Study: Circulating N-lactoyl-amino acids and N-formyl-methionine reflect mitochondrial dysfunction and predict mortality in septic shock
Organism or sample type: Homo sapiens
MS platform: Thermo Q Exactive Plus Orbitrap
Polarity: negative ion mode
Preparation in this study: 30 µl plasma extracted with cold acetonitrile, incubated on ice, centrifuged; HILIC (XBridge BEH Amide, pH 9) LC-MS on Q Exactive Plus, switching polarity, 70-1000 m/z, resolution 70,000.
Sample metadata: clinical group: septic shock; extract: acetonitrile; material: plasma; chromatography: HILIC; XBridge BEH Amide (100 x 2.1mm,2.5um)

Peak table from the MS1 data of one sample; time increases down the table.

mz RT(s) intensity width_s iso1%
123.902 227 1.8e5 16 -
320.102 227 1.7e5 5 -
112.040 227 1.7e5 20 -
219.077 227 1.2e5 9 -
135.895 228 9.5e5 7 -
96.960 228 9.3e5 6 -
369.015 228 7.6e5 5 -
473.276 228 5.6e5 8 25
277.145 228 4.4e5 5 -
132.900 228 4.2e5 7 -
137.892 228 3.0e5 6 -
274.940 228 2.9e5 5 -
136.040 228 2.7e5 9 -
522.260 228 2.5e5 5 -
204.088 228 2.0e5 9 -
252.005 228 2.0e5 5 -
311.161 228 2.0e5 8 -
208.845 228 1.8e5 10 -
167.837 228 1.7e5 14 -
157.123 228 1.5e5 24 -
130.087 228 1.5e5 7 -
144.103 228 1.4e5 6 -
97.030 228 1.3e5 5 -
393.060 228 8.0e4 5 -
293.103 229 7.2e5 5 -
145.087 229 6.4e5 6 -
197.046 229 6.2e5 14 -
273.146 229 5.1e5 6 -
123.045 229 2.2e5 6 -
305.070 229 1.9e5 5 -
229.119 229 1.8e5 15 -
296.125 229 1.7e5 6 -
144.012 229 1.6e5 6 -
233.155 229 1.3e5 6 -
272.104 229 1.1e5 6 -
319.140 229 9.5e4 9 -
177.040 229 8.4e4 6 -
183.016 229 7.9e4 10 -
297.048 229 7.8e4 5 -
138.890 229 6.5e4 6 -
121.051 231 1.3e6 7 -
101.061 231 1.2e6 25 -
157.027 231 1.1e6 6 -
96.970 231 8.4e5 19 -
262.039 231 7.0e5 6 -
539.250 231 5.2e5 5 31
159.024 231 4.0e5 6 -
100.023 231 3.6e5 6 -
227.104 231 2.5e5 7 -
195.811 231 2.3e5 16 -
297.171 231 1.8e5 5 -
372.049 231 1.8e5 5 -
239.129 231 1.8e5 6 -
300.019 231 1.7e5 5 -
199.805 231 1.7e5 16 -
169.834 231 1.6e5 20 -
164.057 231 1.4e5 6 -
147.047 231 1.4e5 7 -
289.636 231 1.1e5 5 -
129.092 231 8.5e4 15 -
122.025 231 7.8e4 16 -
110.025 231 7.5e4 14 -
171.139 231 6.6e4 15 -
225.113 232 7.8e5 5 -
193.035 232 5.9e5 7 -
298.043 232 3.6e5 6 -
296.063 232 3.0e5 8 -
197.808 232 2.8e5 18 -
394.031 232 2.3e5 6 -
258.992 232 2.3e5 5 -
259.101 232 2.0e5 12 -
267.124 232 1.9e5 7 -
545.252 232 1.5e5 6 -
664.157 232 1.4e5 7 -
499.103 232 1.2e5 6 -
267.074 232 8.9e4 9 -
90.986 232 6.4e4 10 -
91.051 232 6.1e4 14 -
269.067 233 1.4e6 6 10
509.276 233 4.7e5 6 28
511.292 233 3.7e5 6 30
537.234 233 2.1e5 7 -
627.375 233 1.6e5 6 -
167.035 233 1.6e5 5 -
280.097 233 1.5e5 5 -
283.155 233 1.4e5 6 -
263.095 233 1.2e5 5 -
285.146 233 1.2e5 5 -
146.025 233 1.1e5 22 -
259.076 233 9.2e4 5 -
300.182 233 8.6e4 4 -
87.045 234 1.3e6 6 -
83.025 234 1.1e6 24 4
241.145 234 7.4e5 5 16
97.041 234 2.2e5 25 -
825.840 234 1.9e5 6 -
471.260 234 1.4e5 9 -
366.036 234 1.3e5 6 -
258.098 234 1.1e5 5 -
298.166 234 1.1e5 5 -
